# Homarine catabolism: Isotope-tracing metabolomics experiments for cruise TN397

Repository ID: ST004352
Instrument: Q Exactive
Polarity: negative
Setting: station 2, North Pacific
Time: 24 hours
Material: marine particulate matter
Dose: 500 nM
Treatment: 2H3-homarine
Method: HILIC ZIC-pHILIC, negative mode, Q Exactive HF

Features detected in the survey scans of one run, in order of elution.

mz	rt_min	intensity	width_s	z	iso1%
199.0619	16.86	4.9e4	6	-	-
148.0621	16.86	4.4e4	7	-	-
117.0199	16.86	4.1e4	6	-	-
136.8907	16.89	5.2e4	28	-	-
200.0938	16.89	4.9e4	31	-	-
94.0400	16.89	3.9e4	21	-	-
115.0138	16.91	5.4e4	58	-	-
208.9497	16.92	4.4e4	23	-	-
174.0779	16.94	4.7e4	15	-	-
99.0076	16.94	4.7e4	13	-	-
116.0343	16.94	4.3e4	28	-	-
96.9836	16.94	4.0e4	8	-	-
179.0568	16.94	3.9e4	17	-	-
76.9868	16.96	4.2e5	4	-	-
122.0349	16.96	4.0e5	20	-	-
61.0270	16.96	8.5e4	10	-	-
164.0822	16.96	5.9e4	68	-	-
210.0783	16.96	4.5e4	18	-	-
134.8937	16.97	1.5e5	46	-	-
214.0811	16.97	1.2e5	17	-	-
117.9276	16.97	1.2e5	56	-	-
61.0361	16.97	9.5e4	13	-	-
149.9619	16.97	5.3e4	25	-	-
93.0194	16.97	5.2e4	19	-	-
94.9631	16.97	4.5e4	22	-	-
211.9118	16.97	4.3e4	10	-	-
194.9055	16.99	1.4e5	46	-	-
114.9330	16.99	6.3e4	22	-	-
154.0614	16.99	3.9e4	21	-	-
61.0368	17.00	7.7e4	5	-	-
228.0698	17.00	5.1e4	38	-	-
135.0191	17.02	4.2e4	17	-	-
184.0623	17.06	5.9e4	24	-	-
143.0354	17.06	3.8e4	9	-	-
135.9442	17.08	1.8e5	116	-	-
61.0430	17.08	4.7e4	21	-	-
140.9647	17.11	1.3e5	214	-	-
61.0043	17.11	5.7e4	17	-	-
188.9539	17.14	7.2e4	46	-	-
164.9387	17.14	4.8e4	15	-	-
80.0106	17.14	4.5e4	14	-	-
97.9720	17.14	4.1e4	7	-	-
209.0088	17.16	2.5e5	11	-	-
165.0186	17.16	8.5e4	13	-	-
179.0569	17.17	4.1e4	9	-	-
225.0891	17.17	3.9e4	33	-	-
87.0440	17.19	3.4e5	203	-	-
122.0349	17.19	3.0e5	6	-	-
199.1699	17.19	3.8e4	8	-	-
61.0175	17.23	3.4e5	13	-	-
211.9118	17.23	5.2e4	8	-	-
172.9762	17.25	1.0e5	61	-	-
68.0242	17.25	5.2e4	17	-	-
176.0823	17.25	4.5e4	17	-	-
122.0349	17.27	2.7e5	4	-	-
134.8935	17.27	1.0e5	5	-	-
107.0369	17.30	5.8e4	11	-	-
183.0671	17.30	5.8e4	20	-	-
256.9466	17.31	5.5e4	26	-	-
272.9244	17.31	5.0e4	54	-	-
222.9296	17.31	4.8e4	94	-	-
118.9258	17.31	4.0e4	7	-	-
194.9054	17.33	1.6e5	12	-	-
115.0390	17.33	1.3e5	116	-	-
143.0705	17.33	4.3e4	7	-	-
203.0933	17.33	4.3e4	35	-	-
117.9276	17.34	1.6e5	12	-	-
134.8936	17.34	1.6e5	10	-	-
114.0186	17.34	1.4e5	162	-	-
94.9631	17.34	4.7e4	21	-	-
99.0553	17.34	4.2e4	14	-	-
191.0932	17.37	6.5e4	67	-	-
204.0886	17.37	4.3e4	9	-	-
205.0727	17.37	4.2e4	20	-	-
169.0513	17.37	4.1e4	6	-	-
114.9329	17.39	7.2e4	13	-	-
136.8907	17.39	6.3e4	11	-	-
86.0236	17.41	2.9e5	18	-	-
115.0389	17.41	1.0e5	4	-	-
115.0502	17.41	5.7e4	19	-	-
99.9246	17.41	4.9e4	16	-	-
207.9527	17.41	3.9e4	9	-	-
118.0400	17.42	2.9e5	42	-	-
142.0401	17.42	6.6e4	55	-	-
92.9588	17.42	6.3e4	51	-	-
132.0193	17.42	6.3e4	27	-	-
228.0889	17.42	5.3e4	15	-	-
148.0620	17.42	4.9e4	21	-	-
149.9618	17.45	4.6e4	30	-	-
92.0243	17.47	5.0e5	13	-	-
61.0368	17.47	7.6e4	9	-	-
199.1700	17.47	4.1e4	12	-	-
96.0192	17.48	5.4e4	44	-	-
132.9834	17.50	3.9e5	132	-	-
122.0349	17.51	3.5e5	11	-	-
92.0324	17.51	8.0e4	8	-	-
102.0549	17.51	7.2e4	16	-	-
135.0190	17.51	4.3e4	16	-	-
214.0791	17.53	6.5e4	21	-	-
174.0778	17.56	6.3e4	21	-	-
162.0778	17.56	5.6e4	69	-	-
165.0187	17.56	4.3e4	7	-	-
176.0823	17.58	5.1e4	11	-	-
117.0199	17.58	4.4e4	9	-	-
112.9362	17.59	1.4e5	15	-	-
180.9575	17.59	5.1e4	30	-	-
172.9573	17.59	4.7e4	30	-	-
93.0447	17.59	4.4e4	6	-	-
122.0349	17.61	4.2e5	6	-	-
124.0506	17.61	3.0e5	6	-	-
61.0270	17.61	8.8e4	22	-	-
108.0386	17.61	7.3e4	33	-	-
107.0369	17.61	5.6e4	10	-	-
228.0890	17.61	5.4e4	7	-	-
94.9631	17.62	4.8e4	21	-	-
80.0106	17.62	4.6e4	28	-	-
93.0191	17.65	4.3e4	5	-	-
61.0018	17.67	1.4e5	10	-	-
164.0651	17.67	4.7e4	5	-	-
135.0190	17.67	4.6e4	8	-	-
115.0138	17.67	4.4e4	17	-	-
169.0512	17.68	5.4e4	23	-	-
199.1699	17.68	3.9e4	15	-	-
164.9388	17.72	4.1e4	11	-	-
61.0102	17.73	4.0e4	7	-	-
85.0395	17.73	3.8e4	46	-	-
134.9809	17.75	1.2e5	135	-	-
61.0368	17.75	8.6e4	11	-	-
211.9121	17.75	5.4e4	24	-	-
207.9528	17.76	4.0e4	12	-	-
159.0303	17.78	4.4e4	27	-	-
61.0017	17.79	2.0e5	8	-	-
61.0269	17.79	7.4e4	11	-	-
214.0805	17.81	8.6e4	26	-	-
122.0349	17.82	4.6e5	28	-	-
97.0396	17.82	3.1e5	103	-	-
115.0291	17.82	6.6e4	38	-	-
142.0401	17.82	6.0e4	4	-	-
205.0727	17.82	5.2e4	35	-	-
93.0447	17.82	4.7e4	11	-	-
98.0236	17.84	2.5e5	90	-	-
191.9751	17.84	6.2e4	59	-	-
227.0574	17.84	4.4e4	7	-	-
203.0934	17.86	5.5e4	41	-	-
188.9539	17.86	5.2e4	31	-	-
200.0938	17.86	4.7e4	7	-	-
158.0352	17.86	4.4e4	8	-	-
222.9296	17.86	4.4e4	23	-	-
180.0772	17.86	4.0e4	8	-	-
82.0399	17.87	4.7e5	69	-	-
133.0591	17.87	7.6e4	9	-	-
204.0886	17.87	4.3e4	21	-	-
112.0029	17.87	4.1e4	9	-	-
85.0032	17.89	4.5e4	22	-	-
178.0616	17.90	7.6e4	57	-	-
162.0778	17.90	6.4e4	35	-	-
112.0142	17.90	5.3e4	20	-	-
225.0892	17.90	5.3e4	32	-	-
176.0571	17.90	5.1e4	19	-	-
103.0389	17.90	3.9e4	18	-	-
68.0242	17.92	6.6e4	14	-	-
61.0430	17.92	5.3e4	12	-	-
61.0272	17.93	9.3e4	12	-	-
136.0142	17.93	4.4e4	9	-	-
272.9244	17.96	5.2e4	17	-	-
96.0192	17.96	4.9e4	30	-	-
210.0783	17.98	6.0e4	75	-	-
176.0460	17.98	4.8e4	15	-	-
107.0369	18.00	5.9e4	30	-	-
174.0779	18.00	5.6e4	64	-	-
149.9618	18.00	4.2e4	10	-	-
154.0613	18.01	4.3e4	20	-	-
207.9529	18.01	4.1e4	11	-	-
61.0017	18.03	3.4e5	5	-	-
172.9573	18.03	5.0e4	12	-	-
93.0191	18.04	4.1e4	5	-	-
61.0359	18.06	1.2e5	45	-	-
256.9466	18.06	5.5e4	33	-	-
61.0270	18.07	8.4e4	17	-	-
95.0603	18.07	5.7e4	18	-	-
156.0558	18.09	5.9e4	59	-	-
198.0782	18.10	1.0e5	6	-	-
214.0811	18.10	8.6e4	11	-	-
228.0697	18.10	6.1e4	24	-	-
228.0888	18.10	5.1e4	45	-	-
149.9618	18.12	4.5e4	29	-	-
211.9122	18.15	6.1e4	17	-	-
196.0625	18.15	4.6e4	31	-	-
164.0652	18.15	4.6e4	9	-	-
180.0775	18.15	4.0e4	7	-	-
93.0194	18.15	3.9e4	15	-	-
97.0032	18.15	3.8e4	15	-	-
174.9738	18.18	4.7e4	8	-	-
214.0779	18.18	4.1e4	7	-	-
124.0506	18.20	3.3e5	82	-	-
136.9391	18.20	5.7e4	14	-	-
108.0444	18.20	4.7e4	20	-	-
176.0573	18.20	4.6e4	15	-	-
172.0509	18.20	4.4e4	18	-	-
165.0406	18.20	4.2e4	13	-	-
